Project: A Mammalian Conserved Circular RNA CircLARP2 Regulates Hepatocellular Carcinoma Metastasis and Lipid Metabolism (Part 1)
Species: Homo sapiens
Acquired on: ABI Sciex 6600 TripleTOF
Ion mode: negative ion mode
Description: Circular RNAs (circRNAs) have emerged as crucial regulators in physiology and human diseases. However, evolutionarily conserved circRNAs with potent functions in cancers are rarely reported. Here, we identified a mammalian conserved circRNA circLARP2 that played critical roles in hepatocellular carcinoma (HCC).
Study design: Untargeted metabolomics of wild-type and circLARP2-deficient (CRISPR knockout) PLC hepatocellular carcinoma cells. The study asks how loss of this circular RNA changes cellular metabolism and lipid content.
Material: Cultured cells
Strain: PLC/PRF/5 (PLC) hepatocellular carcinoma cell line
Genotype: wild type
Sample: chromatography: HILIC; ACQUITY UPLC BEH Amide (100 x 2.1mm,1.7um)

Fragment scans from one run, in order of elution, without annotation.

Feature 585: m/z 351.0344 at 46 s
mz 59.018 | intensity 121; mz 61.991 | intensity 80; mz 79.960 | intensity 80; mz 96.959 | intensity 40; mz 129.052 | intensity 40; mz 157.125 | intensity 999; mz 171.005 | intensity 40; mz 171.140 | intensity 121; mz 221.148 | intensity 121; mz 236.101 | intensity 80; mz 255.232 | intensity 820; mz 266.148 | intensity 40; mz 283.273 | intensity 80; mz 287.065 | intensity 161

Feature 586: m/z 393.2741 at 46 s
mz 59.010 | intensity 184; mz 59.018 | intensity 552; mz 61.985 | intensity 184; mz 79.956 | intensity 184; mz 87.008 | intensity 368; mz 96.954 | intensity 184; mz 129.055 | intensity 184; mz 157.114 | intensity 184; mz 171.136 | intensity 184; mz 241.067 | intensity 552; mz 255.230 | intensity 736; mz 351.033 | intensity 920; mz 375.026 | intensity 999; mz 375.045 | intensity 368

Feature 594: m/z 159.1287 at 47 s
mz 59.017 | intensity 90; mz 84.938 | intensity 180; mz 99.926 | intensity 450; mz 116.929 | intensity 660; mz 123.899 | intensity 180; mz 128.052 | intensity 90; mz 129.055 | intensity 270; mz 130.061 | intensity 180; mz 131.071 | intensity 999

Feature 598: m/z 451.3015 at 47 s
mz 61.988 | intensity 91; mz 79.956 | intensity 60; mz 93.032 | intensity 176; mz 96.956 | intensity 60; mz 129.059 | intensity 151; mz 157.121 | intensity 151; mz 195.041 | intensity 60; mz 255.225 | intensity 225; mz 273.081 | intensity 91; mz 283.261 | intensity 91; mz 289.085 | intensity 60; mz 351.028 | intensity 91; mz 353.045 | intensity 999; mz 353.198 | intensity 91

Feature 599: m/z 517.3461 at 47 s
mz 129.054 | intensity 191; mz 146.964 | intensity 64; mz 157.123 | intensity 999; mz 158.127 | intensity 127; mz 158.951 | intensity 64; mz 159.120 | intensity 64; mz 169.089 | intensity 64; mz 214.029 | intensity 64; mz 239.118 | intensity 64; mz 255.239 | intensity 191; mz 283.259 | intensity 64; mz 337.234 | intensity 857; mz 375.029 | intensity 127; mz 435.325 | intensity 127

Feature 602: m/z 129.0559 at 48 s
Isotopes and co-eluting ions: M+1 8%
mz 42.000 | intensity 999

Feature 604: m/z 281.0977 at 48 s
mz 61.990 | intensity 112; mz 68.998 | intensity 45; mz 79.957 | intensity 67; mz 96.961 | intensity 67; mz 129.052 | intensity 999; mz 144.042 | intensity 45; mz 151.040 | intensity 90; mz 196.008 | intensity 45

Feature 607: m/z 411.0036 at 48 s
mz 61.991 | intensity 83; mz 94.922 | intensity 41; mz 111.053 | intensity 41; mz 129.054 | intensity 83; mz 255.230 | intensity 41; mz 326.166 | intensity 41; mz 326.192 | intensity 83; mz 333.290 | intensity 83; mz 351.033 | intensity 83; mz 353.045 | intensity 999; mz 353.121 | intensity 41; mz 375.023 | intensity 728; mz 375.244 | intensity 83; mz 376.028 | intensity 83

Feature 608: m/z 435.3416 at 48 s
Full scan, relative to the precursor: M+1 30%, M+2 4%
mz 129.057 | intensity 835; mz 157.123 | intensity 749; mz 255.234 | intensity 999; mz 283.254 | intensity 45; mz 351.022 | intensity 91; mz 353.034 | intensity 45; mz 365.283 | intensity 45; mz 375.026 | intensity 153; mz 375.252 | intensity 45; mz 376.022 | intensity 45; mz 435.337 | intensity 113

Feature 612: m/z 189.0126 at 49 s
mz 42.000 | intensity 523; mz 59.955 | intensity 523; mz 60.968 | intensity 999; mz 68.999 | intensity 523; mz 79.953 | intensity 999; mz 90.010 | intensity 523; mz 92.057 | intensity 523; mz 94.925 | intensity 523; mz 109.006 | intensity 523; mz 109.031 | intensity 999; mz 129.059 | intensity 999; mz 134.029 | intensity 523; mz 161.035 | intensity 523; mz 161.051 | intensity 523

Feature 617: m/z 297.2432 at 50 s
mz 41.996 | intensity 200; mz 61.987 | intensity 200; mz 71.050 | intensity 200; mz 79.956 | intensity 200; mz 96.967 | intensity 200; mz 103.038 | intensity 200; mz 116.929 | intensity 400; mz 119.946 | intensity 400; mz 129.057 | intensity 999; mz 171.108 | intensity 400; mz 183.011 | intensity 799; mz 191.026 | intensity 400; mz 219.049 | intensity 400; mz 279.229 | intensity 400

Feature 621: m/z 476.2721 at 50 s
mz 119.949 | intensity 135; mz 129.054 | intensity 135; mz 192.000 | intensity 269; mz 192.050 | intensity 135; mz 220.140 | intensity 135; mz 221.152 | intensity 135; mz 236.097 | intensity 403; mz 255.223 | intensity 135; mz 283.264 | intensity 999; mz 284.265 | intensity 269; mz 325.175 | intensity 135; mz 375.023 | intensity 403; mz 376.022 | intensity 135; mz 476.278 | intensity 403

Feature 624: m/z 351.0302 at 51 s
mz 59.015 | intensity 35; mz 61.990 | intensity 21; mz 79.955 | intensity 21; mz 96.959 | intensity 43; mz 129.054 | intensity 28; mz 171.134 | intensity 21; mz 211.038 | intensity 35; mz 220.146 | intensity 35; mz 221.154 | intensity 44; mz 236.103 | intensity 97; mz 255.236 | intensity 242; mz 271.218 | intensity 21; mz 287.074 | intensity 123; mz 351.027 | intensity 999

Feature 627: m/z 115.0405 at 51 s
mz 41.008 | intensity 91; mz 41.998 | intensity 45; mz 43.017 | intensity 45; mz 44.017 | intensity 45; mz 53.003 | intensity 45; mz 68.994 | intensity 227; mz 71.017 | intensity 91; mz 97.933 | intensity 999

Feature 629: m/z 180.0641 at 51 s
mz 61.988 | intensity 84; mz 79.960 | intensity 999; mz 148.040 | intensity 32

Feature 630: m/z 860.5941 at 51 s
mz 79.955 | intensity 202; mz 79.963 | intensity 135; mz 116.926 | intensity 67; mz 129.057 | intensity 999; mz 146.966 | intensity 135; mz 253.218 | intensity 67; mz 688.486 | intensity 67; mz 688.534 | intensity 67; mz 716.509 | intensity 202; mz 775.544 | intensity 67; mz 786.587 | intensity 67; mz 860.584 | intensity 399; mz 860.588 | intensity 202; mz 860.601 | intensity 485

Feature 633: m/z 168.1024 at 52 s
mz 61.988 | intensity 541; mz 66.960 | intensity 135; mz 67.940 | intensity 135; mz 69.000 | intensity 135; mz 79.955 | intensity 135; mz 82.956 | intensity 999; mz 121.020 | intensity 135; mz 122.034 | intensity 271; mz 132.865 | intensity 935

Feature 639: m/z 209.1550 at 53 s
mz 61.988 | intensity 999; mz 79.951 | intensity 500; mz 80.957 | intensity 500; mz 80.967 | intensity 500; mz 92.927 | intensity 999; mz 96.956 | intensity 500; mz 97.070 | intensity 999; mz 102.034 | intensity 500; mz 105.956 | intensity 999; mz 108.030 | intensity 500; mz 120.017 | intensity 500; mz 123.896 | intensity 500; mz 152.085 | intensity 500; mz 193.125 | intensity 500

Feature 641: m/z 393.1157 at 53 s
mz 59.015 | intensity 493; mz 61.987 | intensity 226; mz 96.959 | intensity 113; mz 129.052 | intensity 226; mz 146.968 | intensity 113; mz 192.047 | intensity 170; mz 198.061 | intensity 170; mz 221.152 | intensity 113; mz 236.104 | intensity 113; mz 241.069 | intensity 999; mz 255.234 | intensity 113; mz 271.072 | intensity 113; mz 375.023 | intensity 522; mz 375.246 | intensity 170

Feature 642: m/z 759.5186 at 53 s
mz 241.058 | intensity 108; mz 241.072 | intensity 325; mz 255.234 | intensity 217; mz 255.245 | intensity 108; mz 267.229 | intensity 217; mz 327.220 | intensity 108; mz 375.034 | intensity 217; mz 392.986 | intensity 217; mz 685.488 | intensity 325; mz 685.525 | intensity 844; mz 685.565 | intensity 108; mz 686.548 | intensity 108; mz 699.561 | intensity 217; mz 759.521 | intensity 999

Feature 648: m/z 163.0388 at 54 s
mz 61.990 | intensity 999; mz 65.016 | intensity 34; mz 66.002 | intensity 34; mz 78.921 | intensity 51; mz 79.960 | intensity 123; mz 80.916 | intensity 84; mz 83.027 | intensity 34; mz 91.019 | intensity 34; mz 91.028 | intensity 68; mz 91.053 | intensity 118; mz 92.017 | intensity 34; mz 116.928 | intensity 51; mz 118.929 | intensity 51; mz 125.898 | intensity 84

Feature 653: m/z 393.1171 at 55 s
mz 59.017 | intensity 78; mz 61.988 | intensity 104; mz 78.915 | intensity 52; mz 96.965 | intensity 52; mz 115.027 | intensity 52; mz 115.039 | intensity 78; mz 129.059 | intensity 104; mz 198.061 | intensity 78; mz 236.106 | intensity 78; mz 241.069 | intensity 999; mz 255.234 | intensity 243; mz 351.022 | intensity 104; mz 351.038 | intensity 104; mz 375.031 | intensity 221

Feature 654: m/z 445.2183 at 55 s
mz 59.019 | intensity 46; mz 71.014 | intensity 69; mz 78.918 | intensity 69; mz 129.055 | intensity 465; mz 165.894 | intensity 46; mz 169.047 | intensity 46; mz 193.164 | intensity 46; mz 220.146 | intensity 421; mz 221.159 | intensity 554; mz 236.101 | intensity 999; mz 275.159 | intensity 92; mz 293.170 | intensity 329; mz 372.185 | intensity 92; mz 445.216 | intensity 185

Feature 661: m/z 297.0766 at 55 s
mz 59.014 | intensity 55; mz 129.054 | intensity 73; mz 177.098 | intensity 36; mz 192.113 | intensity 55; mz 193.162 | intensity 55; mz 220.150 | intensity 393; mz 221.150 | intensity 999; mz 236.107 | intensity 116; mz 293.170 | intensity 36

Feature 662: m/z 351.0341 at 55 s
mz 59.013 | intensity 128; mz 61.987 | intensity 128; mz 79.957 | intensity 128; mz 96.960 | intensity 256; mz 129.054 | intensity 256; mz 220.146 | intensity 256; mz 221.148 | intensity 513; mz 236.103 | intensity 513; mz 241.062 | intensity 128; mz 255.229 | intensity 999; mz 270.066 | intensity 128; mz 275.163 | intensity 128; mz 286.066 | intensity 128; mz 287.069 | intensity 385

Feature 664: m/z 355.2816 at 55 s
mz 61.989 | intensity 42; mz 79.960 | intensity 192; mz 80.967 | intensity 42; mz 81.951 | intensity 63; mz 93.034 | intensity 347; mz 95.044 | intensity 42; mz 167.050 | intensity 42; mz 184.050 | intensity 42; mz 195.043 | intensity 105; mz 196.049 | intensity 42; mz 262.022 | intensity 63; mz 262.036 | intensity 63; mz 273.083 | intensity 105; mz 353.047 | intensity 999

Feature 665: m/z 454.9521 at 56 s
mz 78.914 | intensity 49; mz 80.912 | intensity 49; mz 93.031 | intensity 49; mz 95.040 | intensity 49; mz 163.898 | intensity 98; mz 283.256 | intensity 98; mz 289.082 | intensity 98; mz 351.027 | intensity 98; mz 353.057 | intensity 999; mz 354.059 | intensity 246; mz 355.069 | intensity 246; mz 371.055 | intensity 147; mz 375.028 | intensity 98; mz 375.044 | intensity 98

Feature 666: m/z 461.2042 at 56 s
mz 61.988 | intensity 500; mz 78.915 | intensity 500; mz 80.920 | intensity 500; mz 99.006 | intensity 250; mz 129.049 | intensity 500; mz 209.154 | intensity 500; mz 221.152 | intensity 999; mz 236.103 | intensity 999; mz 309.182 | intensity 500; mz 353.044 | intensity 999; mz 355.038 | intensity 500; mz 375.025 | intensity 749; mz 376.036 | intensity 500; mz 377.044 | intensity 500

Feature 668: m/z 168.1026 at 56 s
mz 61.993 | intensity 333; mz 78.920 | intensity 999; mz 82.954 | intensity 333

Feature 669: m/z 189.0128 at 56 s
mz 79.957 | intensity 999

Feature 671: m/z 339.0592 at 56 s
mz 59.014 | intensity 333; mz 61.988 | intensity 333; mz 80.919 | intensity 333; mz 94.928 | intensity 333; mz 115.025 | intensity 333; mz 119.943 | intensity 666; mz 129.057 | intensity 999; mz 170.002 | intensity 333; mz 183.009 | intensity 333; mz 184.020 | intensity 666; mz 187.011 | intensity 999; mz 198.067 | intensity 999; mz 241.065 | intensity 333; mz 255.218 | intensity 333

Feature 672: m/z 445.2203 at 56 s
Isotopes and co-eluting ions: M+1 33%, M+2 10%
mz 59.014 | intensity 49; mz 71.015 | intensity 97; mz 78.918 | intensity 73; mz 129.057 | intensity 460; mz 151.045 | intensity 73; mz 169.045 | intensity 49; mz 220.148 | intensity 244; mz 221.152 | intensity 879; mz 236.105 | intensity 999; mz 237.104 | intensity 73; mz 275.170 | intensity 97; mz 293.177 | intensity 121; mz 339.203 | intensity 135; mz 445.216 | intensity 288

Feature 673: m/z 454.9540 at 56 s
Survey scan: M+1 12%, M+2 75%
mz 163.898 | intensity 36; mz 221.150 | intensity 71; mz 236.103 | intensity 89; mz 236.114 | intensity 54; mz 293.172 | intensity 71; mz 351.043 | intensity 36; mz 353.049 | intensity 999; mz 354.056 | intensity 89; mz 371.044 | intensity 54; mz 375.028 | intensity 105; mz 376.022 | intensity 54; mz 445.213 | intensity 36

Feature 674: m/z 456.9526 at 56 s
mz 59.014 | intensity 35; mz 100.930 | intensity 47; mz 353.047 | intensity 999; mz 354.045 | intensity 47; mz 355.048 | intensity 58; mz 372.071 | intensity 35; mz 375.025 | intensity 135

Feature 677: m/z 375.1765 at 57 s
mz 59.015 | intensity 142; mz 61.987 | intensity 40; mz 71.017 | intensity 61; mz 78.921 | intensity 79; mz 80.917 | intensity 999; mz 129.055 | intensity 79; mz 192.122 | intensity 61; mz 220.146 | intensity 146; mz 221.154 | intensity 853; mz 236.103 | intensity 933; mz 243.087 | intensity 61; mz 271.079 | intensity 388; mz 272.077 | intensity 61; mz 293.180 | intensity 61

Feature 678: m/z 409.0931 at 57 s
mz 59.013 | intensity 700; mz 61.986 | intensity 350; mz 78.918 | intensity 533; mz 80.915 | intensity 700; mz 92.926 | intensity 533; mz 110.985 | intensity 700; mz 146.964 | intensity 533; mz 163.891 | intensity 533; mz 221.154 | intensity 533; mz 236.101 | intensity 533; mz 241.069 | intensity 999; mz 351.027 | intensity 883; mz 375.017 | intensity 533; mz 390.999 | intensity 533

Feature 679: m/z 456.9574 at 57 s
mz 129.055 | intensity 34; mz 165.888 | intensity 34; mz 236.110 | intensity 34; mz 353.044 | intensity 999; mz 354.046 | intensity 81; mz 355.059 | intensity 105; mz 372.057 | intensity 34; mz 375.031 | intensity 201

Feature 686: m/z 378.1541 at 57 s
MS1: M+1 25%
mz 61.989 | intensity 62; mz 93.036 | intensity 194; mz 195.045 | intensity 49; mz 221.142 | intensity 37; mz 221.154 | intensity 76; mz 236.103 | intensity 67; mz 271.076 | intensity 37; mz 273.079 | intensity 37; mz 273.088 | intensity 37; mz 289.078 | intensity 37; mz 353.047 | intensity 999; mz 354.048 | intensity 37

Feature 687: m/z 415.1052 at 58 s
mz 59.014 | intensity 403; mz 61.985 | intensity 135; mz 78.920 | intensity 403; mz 79.960 | intensity 135; mz 80.917 | intensity 403; mz 115.036 | intensity 135; mz 116.934 | intensity 135; mz 192.052 | intensity 269; mz 220.148 | intensity 269; mz 221.150 | intensity 269; mz 221.158 | intensity 269; mz 337.283 | intensity 269; mz 353.050 | intensity 999; mz 355.035 | intensity 269

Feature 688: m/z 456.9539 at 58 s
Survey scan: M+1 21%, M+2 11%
mz 129.062 | intensity 38; mz 351.936 | intensity 51; mz 353.047 | intensity 999; mz 354.051 | intensity 51; mz 355.043 | intensity 80; mz 375.028 | intensity 257

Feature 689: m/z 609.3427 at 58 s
mz 129.057 | intensity 264; mz 146.959 | intensity 132; mz 221.152 | intensity 264; mz 221.165 | intensity 264; mz 236.095 | intensity 132; mz 236.108 | intensity 528; mz 243.140 | intensity 264; mz 255.225 | intensity 132; mz 277.134 | intensity 132; mz 293.180 | intensity 659; mz 315.148 | intensity 132; mz 353.047 | intensity 892; mz 375.023 | intensity 264; mz 609.338 | intensity 999

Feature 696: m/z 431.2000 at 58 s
mz 61.987 | intensity 250; mz 78.919 | intensity 749; mz 78.928 | intensity 250; mz 79.955 | intensity 250; mz 93.034 | intensity 999; mz 121.030 | intensity 250; mz 127.107 | intensity 250; mz 134.043 | intensity 250; mz 137.020 | intensity 250; mz 158.843 | intensity 250; mz 165.894 | intensity 250; mz 184.837 | intensity 250; mz 236.099 | intensity 749; mz 236.118 | intensity 500

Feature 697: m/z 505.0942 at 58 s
mz 78.918 | intensity 39; mz 96.958 | intensity 78; mz 129.054 | intensity 78; mz 148.024 | intensity 39; mz 165.894 | intensity 39; mz 180.815 | intensity 39; mz 182.825 | intensity 78; mz 221.160 | intensity 78; mz 241.078 | intensity 155; mz 353.020 | intensity 78; mz 353.042 | intensity 751; mz 354.045 | intensity 117; mz 375.028 | intensity 999; mz 376.033 | intensity 78

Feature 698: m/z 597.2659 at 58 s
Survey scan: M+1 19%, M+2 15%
mz 61.986 | intensity 65; mz 129.058 | intensity 196; mz 182.825 | intensity 65; mz 209.111 | intensity 65; mz 221.152 | intensity 65; mz 232.959 | intensity 65; mz 236.108 | intensity 131; mz 243.133 | intensity 65; mz 275.159 | intensity 65; mz 281.097 | intensity 261; mz 293.165 | intensity 65; mz 353.047 | intensity 196; mz 375.023 | intensity 131; mz 445.216 | intensity 999

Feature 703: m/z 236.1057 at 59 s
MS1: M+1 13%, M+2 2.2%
mz 63.964 | intensity 416; mz 79.957 | intensity 76; mz 80.915 | intensity 50; mz 116.055 | intensity 76; mz 116.061 | intensity 50; mz 148.055 | intensity 312; mz 149.098 | intensity 50; mz 162.066 | intensity 50; mz 176.083 | intensity 50; mz 177.089 | intensity 999; mz 191.111 | intensity 76; mz 192.113 | intensity 562; mz 217.086 | intensity 76; mz 218.087 | intensity 76

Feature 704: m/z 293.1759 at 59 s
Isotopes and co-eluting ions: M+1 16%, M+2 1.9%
mz 71.014 | intensity 36; mz 177.093 | intensity 53; mz 192.119 | intensity 66; mz 218.091 | intensity 45; mz 220.146 | intensity 580; mz 221.154 | intensity 999; mz 236.103 | intensity 424

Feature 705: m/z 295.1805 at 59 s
mz 129.054 | intensity 33; mz 192.122 | intensity 55; mz 218.093 | intensity 55; mz 220.146 | intensity 587; mz 221.154 | intensity 999; mz 222.154 | intensity 55; mz 223.163 | intensity 55; mz 236.108 | intensity 266; mz 238.111 | intensity 33

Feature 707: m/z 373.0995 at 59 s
mz 59.014 | intensity 95; mz 61.987 | intensity 38; mz 78.919 | intensity 999; mz 158.994 | intensity 38; mz 220.142 | intensity 38; mz 221.156 | intensity 57; mz 229.145 | intensity 38; mz 236.108 | intensity 95

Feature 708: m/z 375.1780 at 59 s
mz 59.015 | intensity 78; mz 71.014 | intensity 39; mz 78.919 | intensity 157; mz 80.916 | intensity 999; mz 129.058 | intensity 117; mz 164.022 | intensity 39; mz 192.109 | intensity 78; mz 220.144 | intensity 282; mz 221.156 | intensity 434; mz 236.103 | intensity 671; mz 243.080 | intensity 39; mz 271.079 | intensity 117; mz 293.177 | intensity 39; mz 311.068 | intensity 39

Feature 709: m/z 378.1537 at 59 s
mz 61.989 | intensity 316; mz 71.013 | intensity 79; mz 78.916 | intensity 158; mz 80.917 | intensity 237; mz 80.922 | intensity 79; mz 101.983 | intensity 79; mz 192.111 | intensity 79; mz 218.081 | intensity 79; mz 220.152 | intensity 237; mz 221.152 | intensity 999; mz 236.099 | intensity 316; mz 275.166 | intensity 158; mz 375.017 | intensity 316; mz 375.050 | intensity 237

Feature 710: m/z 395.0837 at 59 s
mz 59.005 | intensity 333; mz 61.987 | intensity 666; mz 78.921 | intensity 999; mz 80.917 | intensity 333; mz 96.959 | intensity 333; mz 129.058 | intensity 333; mz 172.918 | intensity 333; mz 220.148 | intensity 999; mz 221.156 | intensity 999; mz 236.092 | intensity 333; mz 236.108 | intensity 666; mz 241.069 | intensity 333; mz 293.184 | intensity 333; mz 360.131 | intensity 333

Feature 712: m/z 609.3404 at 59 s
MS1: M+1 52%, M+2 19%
mz 129.065 | intensity 400; mz 151.041 | intensity 200; mz 169.041 | intensity 200; mz 220.136 | intensity 200; mz 220.157 | intensity 400; mz 221.154 | intensity 599; mz 222.148 | intensity 200; mz 236.103 | intensity 999; mz 275.168 | intensity 400; mz 293.177 | intensity 599; mz 353.057 | intensity 200; mz 372.193 | intensity 400; mz 445.207 | intensity 400; mz 609.335 | intensity 999

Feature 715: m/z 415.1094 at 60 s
mz 59.012 | intensity 999; mz 61.988 | intensity 200; mz 74.006 | intensity 599; mz 78.924 | intensity 200; mz 80.912 | intensity 400; mz 96.959 | intensity 200; mz 97.929 | intensity 400; mz 113.067 | intensity 200; mz 129.060 | intensity 599; mz 136.875 | intensity 200; mz 187.009 | intensity 200; mz 192.052 | intensity 599; mz 220.144 | intensity 200; mz 377.031 | intensity 400

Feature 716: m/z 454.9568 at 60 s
mz 353.049 | intensity 999; mz 354.048 | intensity 116; mz 371.058 | intensity 31; mz 375.031 | intensity 145

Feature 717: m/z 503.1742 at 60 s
mz 61.984 | intensity 108; mz 78.914 | intensity 108; mz 129.054 | intensity 325; mz 138.878 | intensity 108; mz 143.039 | intensity 108; mz 180.824 | intensity 217; mz 182.823 | intensity 217; mz 187.019 | intensity 813; mz 241.071 | intensity 217; mz 351.017 | intensity 217; mz 351.130 | intensity 999; mz 351.146 | intensity 217; mz 353.049 | intensity 991; mz 354.045 | intensity 217

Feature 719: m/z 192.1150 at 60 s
mz 71.990 | intensity 333; mz 74.016 | intensity 999; mz 78.919 | intensity 333; mz 120.058 | intensity 333; mz 177.089 | intensity 666

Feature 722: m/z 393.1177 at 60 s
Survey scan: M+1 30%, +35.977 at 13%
mz 79.962 | intensity 30; mz 93.034 | intensity 66; mz 129.054 | intensity 30; mz 156.994 | intensity 30; mz 195.043 | intensity 111; mz 198.065 | intensity 54; mz 241.069 | intensity 319; mz 271.079 | intensity 30; mz 273.086 | intensity 40; mz 289.087 | intensity 50; mz 353.052 | intensity 999; mz 354.045 | intensity 30; mz 375.023 | intensity 30

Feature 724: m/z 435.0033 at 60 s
mz 78.919 | intensity 999; mz 80.916 | intensity 268; mz 110.981 | intensity 134; mz 129.058 | intensity 926; mz 130.060 | intensity 67; mz 136.880 | intensity 67; mz 146.956 | intensity 67; mz 146.968 | intensity 67; mz 157.119 | intensity 67; mz 163.900 | intensity 134; mz 236.103 | intensity 201; mz 255.234 | intensity 134; mz 375.028 | intensity 718; mz 376.036 | intensity 134

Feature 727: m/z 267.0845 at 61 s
mz 41.998 | intensity 93; mz 61.991 | intensity 298; mz 68.995 | intensity 93; mz 78.916 | intensity 311; mz 80.916 | intensity 721; mz 80.963 | intensity 93; mz 98.956 | intensity 251; mz 98.964 | intensity 139; mz 114.938 | intensity 139; mz 115.039 | intensity 926; mz 129.052 | intensity 999; mz 165.890 | intensity 139; mz 171.141 | intensity 185; mz 182.821 | intensity 271

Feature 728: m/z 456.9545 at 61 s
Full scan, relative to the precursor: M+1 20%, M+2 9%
mz 353.049 | intensity 999; mz 354.056 | intensity 81; mz 355.040 | intensity 83; mz 375.028 | intensity 143
